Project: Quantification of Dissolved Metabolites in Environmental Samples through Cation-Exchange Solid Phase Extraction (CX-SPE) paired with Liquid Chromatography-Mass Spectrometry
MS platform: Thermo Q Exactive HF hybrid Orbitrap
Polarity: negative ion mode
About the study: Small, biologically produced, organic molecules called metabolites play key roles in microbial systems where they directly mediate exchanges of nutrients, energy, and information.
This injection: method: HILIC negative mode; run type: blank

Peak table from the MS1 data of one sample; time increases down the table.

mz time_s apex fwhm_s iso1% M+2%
257.240 90 4.4e4 80 - -
239.060 91 1.3e5 15 - -
286.975 91 7.7e4 7 - -
284.993 91 6.5e4 5 - -
286.991 91 6.3e4 9 - -
284.977 91 6.2e4 9 - -
179.071 91 5.6e4 9 - -
471.943 91 3.6e4 12 - -
122.035 92 2.2e5 9 - -
67.029 92 1.9e5 9 - -
108.019 92 1.4e5 8 - -
221.082 92 1.2e5 7 - -
69.008 92 1.1e5 8 - -
61.115 92 1.1e5 5 - -
252.987 92 5.2e4 5 - -
180.077 92 4.0e4 16 - -
151.051 92 3.8e4 22 - -
92.032 93 8.4e4 10 - -
262.890 93 7.8e4 4 - -
122.071 93 7.6e4 13 - -
134.059 93 6.1e4 14 - -
348.737 93 4.8e4 7 - -
165.055 93 4.1e4 4 - -
173.957 93 3.8e4 10 - -
159.031 93 3.8e4 6 - -
175.098 93 3.6e4 9 - -
320.859 94 1.7e5 11 - -
61.027 94 8.3e4 40 - -
199.134 94 8.0e4 9 - -
177.092 94 7.9e4 8 - -
346.739 94 5.2e4 7 - -
193.050 94 4.2e4 17 - -
338.852 94 4.1e4 5 - -
119.946 94 3.7e4 5 - -
159.102 95 1.2e5 7 - -
318.861 95 9.3e4 11 - -
336.854 95 7.5e4 8 - -
308.842 95 7.4e4 7 - -
216.932 95 5.7e4 5 - -
181.050 95 4.9e4 7 - -
